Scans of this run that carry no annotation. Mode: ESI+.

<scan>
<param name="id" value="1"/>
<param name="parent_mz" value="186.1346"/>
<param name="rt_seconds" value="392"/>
<Mz>61.0118 75.0268 79.0195 89.0421 99.0620 103.0566 107.0518 117.0699 121.0680 127.0928 145.1045 163.1142 181.1277 186.1309</Mz>
<int>97 135 54 67 101 27 35 35 38 478 661 999 158 168</int>
</scan>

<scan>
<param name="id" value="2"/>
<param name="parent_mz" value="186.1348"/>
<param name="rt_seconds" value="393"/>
<Mz>61.0161 75.0255 77.0072 79.0212 89.0409 93.0358 99.0619 127.0934 143.0871 145.1048 161.1054 163.1144 181.1270 186.1338</Mz>
<int>47 73 29 29 70 38 113 432 31 603 21 999 95 146</int>
</scan>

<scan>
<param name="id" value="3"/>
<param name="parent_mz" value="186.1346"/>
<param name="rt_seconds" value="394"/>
<Mz>61.0117 75.0276 79.0215 89.0426 93.0394 99.0627 103.0587 107.0514 117.0708 121.0679 127.0937 145.1040 163.1155 181.1254</Mz>
<int>64 62 124 41 48 85 22 32 34 26 431 760 999 94</int>
</scan>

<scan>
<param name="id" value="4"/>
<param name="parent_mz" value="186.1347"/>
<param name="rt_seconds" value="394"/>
<Mz>61.0096 75.0275 77.0055 89.0423 93.0365 99.0632 103.0569 107.0521 121.0684 127.0938 145.1049 163.1152 181.1266 186.1340</Mz>
<int>82 119 39 43 63 47 44 46 58 477 660 999 98 184</int>
</scan>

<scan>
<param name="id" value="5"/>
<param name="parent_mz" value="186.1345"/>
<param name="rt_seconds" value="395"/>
<Mz>61.0125 75.0260 79.0206 89.0414 99.0617 107.0510 115.0572 117.0731 121.0666 127.0935 145.1046 163.1151 181.1243 186.1310</Mz>
<int>34 135 72 56 98 31 32 31 23 472 711 999 100 164</int>
</scan>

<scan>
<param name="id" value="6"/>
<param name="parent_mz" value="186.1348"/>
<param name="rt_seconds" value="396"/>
<Mz>61.0105 75.0263 77.0066 79.0208 89.0424 93.0338 99.0629 103.0542 107.0535 121.0695 127.0941 145.1041 163.1152 181.1233</Mz>
<int>40 110 31 59 40 25 55 30 37 37 408 765 999 110</int>
</scan>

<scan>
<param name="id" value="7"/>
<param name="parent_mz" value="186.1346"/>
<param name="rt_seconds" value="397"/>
<Mz>61.0101 75.0265 77.0045 79.0210 89.0407 93.0355 99.0621 103.0595 121.0693 127.0947 143.0857 145.1044 163.1149 181.1237</Mz>
<int>92 124 43 111 101 47 140 25 23 651 24 835 999 75</int>
</scan>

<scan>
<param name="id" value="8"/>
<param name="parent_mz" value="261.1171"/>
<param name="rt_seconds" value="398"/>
<Mz>131.0489 177.0577 189.0553 201.0541 243.1010</Mz>
<int>67 22 999 22 157</int>
</scan>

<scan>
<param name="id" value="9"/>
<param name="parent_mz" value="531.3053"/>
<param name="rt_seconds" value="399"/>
<Mz>67.0218 81.0668 85.0266 111.0487 147.0631 155.0917 189.0919 211.1454 215.1734 253.1969 331.2110 349.2082 367.2237 421.0919</Mz>
<int>235 339 410 278 210 214 246 375 225 282 310 999 842 218</int>
</scan>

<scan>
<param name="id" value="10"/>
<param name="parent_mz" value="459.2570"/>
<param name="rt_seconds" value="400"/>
<Mz>86.0958 97.0634 107.0477 111.0789 120.0810 121.0644 125.0602 132.1041 139.0748 163.0754 181.0863 233.1664 279.1697 310.1435</Mz>
<int>49 62 36 44 958 32 512 37 329 413 464 141 999 40</int>
</scan>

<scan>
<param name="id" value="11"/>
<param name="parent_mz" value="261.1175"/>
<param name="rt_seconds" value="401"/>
<Mz>76.9153 89.9234 131.0468 145.1005 179.9492 183.9633 186.0995 187.0335 189.0559 211.0662 215.1039 231.0949 243.0988 261.1149</Mz>
<int>24 27 73 26 21 22 32 29 999 34 48 26 189 210</int>
</scan>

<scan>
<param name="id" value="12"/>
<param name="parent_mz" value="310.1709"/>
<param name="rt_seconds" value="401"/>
<Mz>98.1016 111.9324 131.0320 148.1261 183.0962 184.0602 187.9644 189.0549 194.0634 208.0447 243.1008 261.1123 293.2099 305.1438</Mz>
<int>104 79 64 107 61 93 59 856 114 59 272 999 101 103</int>
</scan>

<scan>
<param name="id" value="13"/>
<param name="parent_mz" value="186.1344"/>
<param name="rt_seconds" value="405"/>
<Mz>61.0115 75.0263 79.0227 89.0401 93.0397 97.0452 99.0610 103.0588 121.0719 127.0935 135.0851 145.1040 163.1147 181.1271</Mz>
<int>106 126 38 56 49 25 45 47 67 593 26 977 999 186</int>
</scan>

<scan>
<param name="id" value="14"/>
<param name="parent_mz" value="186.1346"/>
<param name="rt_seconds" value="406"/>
<Mz>75.0244 79.0211 89.0425 93.0361 99.0627 103.0542 107.0527 117.0700 127.0929 145.1051 150.0046 163.1147 181.1310 186.1308</Mz>
<int>94 50 79 110 94 49 64 25 402 519 29 999 88 197</int>
</scan>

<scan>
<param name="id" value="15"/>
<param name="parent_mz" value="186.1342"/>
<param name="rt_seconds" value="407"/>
<Mz>61.0136 75.0273 79.0204 89.0387 93.0416 99.0619 103.0582 127.0931 145.1049 161.0976 163.1153 163.1564 181.1303 186.1314</Mz>
<int>76 95 76 58 56 100 49 411 999 52 832 39 188 166</int>
</scan>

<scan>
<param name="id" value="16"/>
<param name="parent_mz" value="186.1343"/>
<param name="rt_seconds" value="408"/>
<Mz>61.0104 75.0251 79.0232 89.0415 95.0168 99.0606 118.0768 127.0943 143.0889 145.1048 145.9312 163.1138 165.1179 186.1304</Mz>
<int>39 112 59 207 65 61 56 606 44 688 39 999 47 95</int>
</scan>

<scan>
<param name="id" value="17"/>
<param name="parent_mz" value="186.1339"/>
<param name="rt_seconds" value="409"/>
<Mz>61.0115 75.0276 79.0205 89.0433 97.0322 99.0608 127.0945 135.0836 145.1043 146.1128 149.9851 163.1143 181.1227 186.1370</Mz>
<int>122 83 113 119 90 64 237 42 822 50 40 999 58 195</int>
</scan>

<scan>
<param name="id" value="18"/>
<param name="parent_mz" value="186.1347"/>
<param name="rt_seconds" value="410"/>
<Mz>61.0081 89.0388 93.0369 99.0628 103.0634 107.0526 121.0710 127.0934 144.8922 145.1049 150.0581 163.1150 181.1242 186.1312</Mz>
<int>37 98 89 29 36 60 37 363 28 603 31 999 63 138</int>
</scan>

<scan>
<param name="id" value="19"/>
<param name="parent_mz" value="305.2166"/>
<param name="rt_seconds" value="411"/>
<Mz>97.0642 107.0855 111.0805 123.0797 137.0949 149.0952 159.1149 213.1615 227.1799 241.1947 251.1803 259.2033 269.1898 287.1996</Mz>
<int>32 43 425 73 86 113 50 33 28 58 52 35 268 999</int>
</scan>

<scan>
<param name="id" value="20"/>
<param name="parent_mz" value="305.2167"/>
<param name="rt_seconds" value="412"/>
<Mz>91.0513 111.0810 123.0800 123.0961 149.0937 149.1366 173.1268 197.1271 241.1584 241.1963 251.1871 259.0250 269.1904 287.2020</Mz>
<int>91 640 264 67 122 67 99 61 211 60 85 62 366 999</int>
</scan>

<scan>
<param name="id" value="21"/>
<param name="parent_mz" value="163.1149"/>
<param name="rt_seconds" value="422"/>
<Mz>79.0569 84.9606 95.0502 96.9081 105.0302 107.0487 107.0836 135.0443 135.0796 139.9779 145.1100 152.1400 163.1113</Mz>
<int>25 44 20 20 21 917 21 19 564 29 23 22 999</int>
</scan>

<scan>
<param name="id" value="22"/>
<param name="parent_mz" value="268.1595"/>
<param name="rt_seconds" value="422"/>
<Mz>101.0594 148.0736 176.1069 204.1003 208.1334 236.1275</Mz>
<int>257 34 420 108 999 732</int>
</scan>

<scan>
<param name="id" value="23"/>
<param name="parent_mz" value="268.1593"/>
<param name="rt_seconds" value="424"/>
<Mz>101.0587 148.0741 158.0970 176.1065 204.1025 208.1332 209.1365 236.1271</Mz>
<int>215 34 24 399 82 999 31 788</int>
</scan>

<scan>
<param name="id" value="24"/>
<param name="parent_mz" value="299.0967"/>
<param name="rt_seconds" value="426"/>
<Mz>108.0229 210.0714 238.0642 266.0575 267.0610 283.0575 284.0679</Mz>
<int>31 26 355 671 29 36 999</int>
</scan>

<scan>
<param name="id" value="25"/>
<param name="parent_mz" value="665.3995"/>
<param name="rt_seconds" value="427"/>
<Mz>95.0854 113.0970 141.0916 149.0947 167.1075 173.1317 185.1161 317.2052 325.2106 335.2250 411.2561 449.3061 467.3132 485.3290</Mz>
<int>204 999 160 186 394 313 203 197 145 209 160 415 592 586</int>
</scan>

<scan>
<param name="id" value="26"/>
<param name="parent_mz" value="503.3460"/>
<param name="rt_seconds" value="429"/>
<Mz>113.0942 123.0838 139.1148 141.0914 167.1031 185.1228 191.1448 239.1772 285.1807 345.2087 449.3088 467.3201 485.3265 503.3433</Mz>
<int>999 343 179 355 255 320 159 181 262 176 293 259 489 156</int>
</scan>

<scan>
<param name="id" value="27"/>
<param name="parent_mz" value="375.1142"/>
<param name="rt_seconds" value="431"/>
<Mz>136.9882 154.9973 179.0351 191.0731 197.0431 217.0487 223.0602 223.0993 247.0568 263.0573 301.0352 319.0426 343.0807 344.0801</Mz>
<int>68 49 39 22 125 57 78 32 23 24 332 443 999 46</int>
</scan>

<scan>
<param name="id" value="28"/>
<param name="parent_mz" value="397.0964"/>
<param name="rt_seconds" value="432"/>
<Mz>100.9994 152.9455 157.0512 280.9076 319.0216 355.0385 358.1737 373.0461 397.0910</Mz>
<int>103 86 50 66 64 334 39 134 999</int>
</scan>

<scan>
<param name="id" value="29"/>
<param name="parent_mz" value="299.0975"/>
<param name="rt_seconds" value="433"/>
<Mz>238.0617 254.0501 265.9951 266.0582 266.1085 268.1587 283.0587 284.0677</Mz>
<int>149 39 30 663 30 32 35 999</int>
</scan>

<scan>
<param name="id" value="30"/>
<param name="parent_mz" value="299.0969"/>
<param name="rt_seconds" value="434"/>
<Mz>65.8811 103.0515 115.0327 133.9978 147.0130 154.0242 163.0414 181.1862 210.0691 230.0779 238.0645 266.0578 278.2354 284.0675</Mz>
<int>42 36 31 32 40 34 51 32 65 42 421 805 31 999</int>
</scan>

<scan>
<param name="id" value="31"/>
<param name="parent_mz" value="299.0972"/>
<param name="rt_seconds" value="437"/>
<Mz>95.0852 135.8195 159.0480 189.7786 197.0380 207.1026 238.0568 238.8314 259.1309 266.0574 276.6955 284.0698 284.1385 284.2439</Mz>
<int>87 65 65 93 66 52 128 69 106 690 79 999 61 51</int>
</scan>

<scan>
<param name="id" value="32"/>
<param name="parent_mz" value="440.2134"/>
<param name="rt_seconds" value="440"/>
<Mz>241.0699 270.0824 290.0631 312.0877 312.1294 339.1997 368.1466 381.0979 394.1950</Mz>
<int>24 34 26 245 48 25 999 20 64</int>
</scan>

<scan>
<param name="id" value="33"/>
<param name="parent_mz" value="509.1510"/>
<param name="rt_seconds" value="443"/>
<Mz>167.0686 332.0255 342.0576 414.1698 443.1943 448.1757 481.1443 482.1908 509.1508</Mz>
<int>70 50 69 56 41 46 222 42 999</int>
</scan>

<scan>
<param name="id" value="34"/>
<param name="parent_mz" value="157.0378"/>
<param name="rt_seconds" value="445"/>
<Mz>79.0218 116.0040 125.0106 137.0051 139.0741 146.0045</Mz>
<int>999 155 128 71 48 93</int>
</scan>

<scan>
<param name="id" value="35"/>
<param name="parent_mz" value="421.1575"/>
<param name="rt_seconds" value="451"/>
<Mz>59.0497 153.0537 165.0546 167.0347 167.0693 193.0512 195.0656 223.0600 225.0768 243.0866 303.0826 331.0814 389.1220</Mz>
<int>43 28 87 110 22 65 29 20 472 999 45 88 634</int>
</scan>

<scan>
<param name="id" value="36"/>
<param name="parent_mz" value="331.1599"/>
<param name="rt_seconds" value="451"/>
<Mz>80.0268 203.0340 215.0704 217.0518 223.8042 229.0817 231.0648 257.0777 263.0915 271.0998 272.0855 275.0918 289.1064 290.1184</Mz>
<int>36 930 250 838 59 103 86 291 60 75 35 999 914 62</int>
</scan>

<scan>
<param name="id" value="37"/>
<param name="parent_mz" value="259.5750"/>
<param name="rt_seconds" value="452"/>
<Mz>59.0491 111.0425 120.1607 155.0918 156.1383 193.9612 209.0123 232.0056 248.0627 257.0649 258.0664</Mz>
<int>197 168 219 164 208 168 222 215 693 999 197</int>
</scan>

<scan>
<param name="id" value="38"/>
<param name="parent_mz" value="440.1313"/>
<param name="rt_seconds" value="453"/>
<Mz>129.9444 156.9889 165.0604 191.1778 213.0087 301.0709 341.1173 363.1455 389.1420 399.0708 403.8264 421.2107 424.1000 428.6891</Mz>
<int>214 243 206 218 181 999 193 210 160 235 202 290 231 206</int>
</scan>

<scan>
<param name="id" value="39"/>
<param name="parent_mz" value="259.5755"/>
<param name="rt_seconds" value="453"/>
<Mz>59.0171 161.1381 238.9544 239.0560 248.0646 257.0637</Mz>
<int>343 217 319 333 425 999</int>
</scan>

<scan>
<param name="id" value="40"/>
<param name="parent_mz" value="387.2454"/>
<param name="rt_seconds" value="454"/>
<Mz>84.8747 111.0786 119.8755 125.0581 143.0708 167.1087 182.1213 185.1171 195.0591 203.1340 209.0756 268.7285 341.1320 369.2739</Mz>
<int>77 501 64 81 534 999 88 712 67 81 96 64 77 69</int>
</scan>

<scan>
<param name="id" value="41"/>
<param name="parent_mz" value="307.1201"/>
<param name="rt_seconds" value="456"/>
<Mz>143.9703 150.9314 219.1744 228.9907 229.0840 246.9638 261.0899 264.1115 289.0009 289.0190 292.0982</Mz>
<int>541 624 597 430 874 416 791 638 902 999 569</int>
</scan>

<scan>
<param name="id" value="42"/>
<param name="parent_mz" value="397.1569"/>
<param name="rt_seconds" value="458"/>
<Mz>101.0584 113.0603 165.0558 177.0521 189.0982 197.0863 205.0853 233.0839 243.0991 261.0843 265.1031 305.1110 333.0955 365.1247</Mz>
<int>373 89 999 346 67 67 360 82 85 87 93 73 233 400</int>
</scan>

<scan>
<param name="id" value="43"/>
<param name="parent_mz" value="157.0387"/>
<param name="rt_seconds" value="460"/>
<Mz>74.9304 79.0214 97.9915 111.1200 116.0079 125.0131 144.0729 146.0088 149.0034</Mz>
<int>25 999 24 23 92 40 26 117 40</int>
</scan>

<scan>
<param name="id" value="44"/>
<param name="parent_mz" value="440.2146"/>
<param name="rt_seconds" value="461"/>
<Mz>310.0673 312.0849 326.1043 338.1426 354.1329 364.1536 366.1344 368.1525 368.2229 382.1600 394.1927 404.1848 422.1966 422.2538</Mz>
<int>159 400 120 102 77 419 999 704 92 88 159 112 682 89</int>
</scan>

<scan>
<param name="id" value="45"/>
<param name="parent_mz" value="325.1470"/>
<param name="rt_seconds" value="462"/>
<Mz>131.0890 168.9135 193.1204 201.1358 220.9939 243.2199 248.1585 249.2589 263.1882 283.1699 325.1445</Mz>
<int>107 54 56 80 55 39 58 76 98 225 999</int>
</scan>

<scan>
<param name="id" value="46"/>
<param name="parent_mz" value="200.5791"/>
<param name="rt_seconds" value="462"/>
<Mz>93.0703 119.0864 154.0273 167.0026 168.0156 168.0439 177.9782 180.0660 189.0674 198.0721 198.9941</Mz>
<int>21 31 73 23 23 20 20 72 999 155 21</int>
</scan>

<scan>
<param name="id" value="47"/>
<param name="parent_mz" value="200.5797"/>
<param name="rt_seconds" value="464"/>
<Mz>95.0879 97.0707 124.0287 145.1003 155.1041 159.1142 171.0568 173.1352 177.0703 180.0687 185.0110 189.0317 189.0676 198.0713</Mz>
<int>101 62 50 372 47 64 68 51 65 199 70 50 999 312</int>
</scan>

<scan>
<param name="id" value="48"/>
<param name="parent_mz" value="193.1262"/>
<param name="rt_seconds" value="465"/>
<Mz>101.0034 117.0713 122.1474 123.0443 127.8500 133.0628 151.0925 151.9440 152.0396 164.9862 165.0092 172.9731 175.1123 175.1486</Mz>
<int>108 100 68 999 101 94 69 64 69 60 73 73 150 144</int>
</scan>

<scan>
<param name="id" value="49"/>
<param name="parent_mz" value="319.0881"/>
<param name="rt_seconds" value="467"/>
<Mz>131.9598 162.9706 173.0567 180.9854 213.0536 215.0709 231.0610 240.9854 241.0570 243.0620 259.0585 286.8152 287.0536 291.1046</Mz>
<int>32 55 31 94 151 538 68 148 63 95 999 35 835 85</int>
</scan>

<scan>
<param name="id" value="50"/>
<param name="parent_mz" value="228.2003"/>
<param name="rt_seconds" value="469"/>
<Mz>81.0728 83.0804 95.0844 97.0971 109.1001 133.1005 135.1134 142.0849 147.1142 151.1499 155.1090 175.1483 193.1549 211.1743</Mz>
<int>241 202 694 298 654 404 171 128 214 171 133 999 648 551</int>
</scan>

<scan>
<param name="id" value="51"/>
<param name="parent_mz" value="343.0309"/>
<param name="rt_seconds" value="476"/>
<Mz>95.0843 109.1002 111.1137 113.0601 125.0930 137.1328 153.0920 155.1422 205.1952 221.1901 289.2182 307.2227 325.2376 325.2808</Mz>
<int>56 61 41 122 41 117 56 48 55 52 119 47 999 42</int>
</scan>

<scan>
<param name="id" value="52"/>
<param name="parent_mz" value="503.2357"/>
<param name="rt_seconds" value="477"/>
<Mz>211.1127 239.1061 249.0894 253.1579 263.1404 264.1485 267.1322 281.1542 291.1404 309.1576 323.1647 341.1744 342.1729 383.1843</Mz>
<int>117 286 34 37 51 80 47 999 46 96 245 635 38 93</int>
</scan>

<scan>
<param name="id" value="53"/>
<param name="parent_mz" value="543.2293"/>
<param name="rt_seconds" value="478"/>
<Mz>126.0560 183.0640 225.1266 238.0916 239.1089 253.1602 281.1530 345.1461 363.1565 405.1645 423.1791 483.1994 484.2034 484.3236</Mz>
<int>49 47 56 48 223 65 439 76 611 85 542 999 51 48</int>
</scan>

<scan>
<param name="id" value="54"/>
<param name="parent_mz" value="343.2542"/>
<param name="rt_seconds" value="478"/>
<Mz>83.0871 95.0516 95.0860 97.0667 107.0919 113.0601 135.1151 181.0865 223.1131 225.1283 265.1581 283.1718 325.1832 325.2358</Mz>
<int>63 83 72 70 76 206 131 69 999 70 700 318 93 221</int>
</scan>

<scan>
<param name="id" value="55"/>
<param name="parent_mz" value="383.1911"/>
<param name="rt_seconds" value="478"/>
<Mz>211.1118 238.0994 239.1059 281.1535 299.1646 309.1457 323.1613 341.1740 342.1807</Mz>
<int>70 38 323 999 21 23 86 552 26</int>
</scan>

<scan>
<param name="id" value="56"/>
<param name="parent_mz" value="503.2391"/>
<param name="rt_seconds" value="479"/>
<Mz>187.1128 211.1157 239.1063 253.1569 263.1431 264.1500 281.1546 282.1551 291.1377 309.1470 313.1782 323.1636 341.1748 383.1861</Mz>
<int>53 44 205 60 57 47 999 45 36 67 25 249 728 96</int>
</scan>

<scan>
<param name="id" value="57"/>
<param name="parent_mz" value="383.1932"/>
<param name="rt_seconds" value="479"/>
<Mz>211.1098 237.1232 238.0973 239.1087 253.1205 263.1459 267.1324 281.1529 282.1578 299.1619 309.1500 323.1642 341.1745 383.1877</Mz>
<int>53 23 43 242 30 26 22 999 25 23 22 102 524 65</int>
</scan>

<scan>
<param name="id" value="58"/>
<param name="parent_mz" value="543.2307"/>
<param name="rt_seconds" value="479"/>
<Mz>211.1156 237.1309 239.1078 249.0972 253.1598 264.1541 281.1482 341.1861 345.1494 363.1571 364.1642 372.6814 423.1766 483.1956</Mz>
<int>102 54 80 53 79 108 234 93 80 930 49 45 999 747</int>
</scan>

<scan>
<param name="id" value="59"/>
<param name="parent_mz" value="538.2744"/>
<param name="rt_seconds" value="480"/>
<Mz>141.0528 211.1122 238.0966 239.1029 253.1562 264.1455 281.1542 282.1555 291.1400 309.1479 323.1681 341.1739 342.1890 383.1837</Mz>
<int>33 103 30 151 101 30 999 39 143 183 311 762 37 169</int>
</scan>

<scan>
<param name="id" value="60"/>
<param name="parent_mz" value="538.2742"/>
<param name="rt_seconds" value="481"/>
<Mz>141.0558 189.0236 211.1109 237.1264 239.1093 263.1407 281.1532 282.1528 291.1365 309.1447 323.1624 341.1722 355.1881 383.1853</Mz>
<int>69 34 111 37 116 75 999 79 70 100 291 953 61 173</int>
</scan>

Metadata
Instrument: Maxis II HD Bruker q-TOF
Sample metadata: material: NIH natural products library plate 15; method: filtering window 0.5 Da
Data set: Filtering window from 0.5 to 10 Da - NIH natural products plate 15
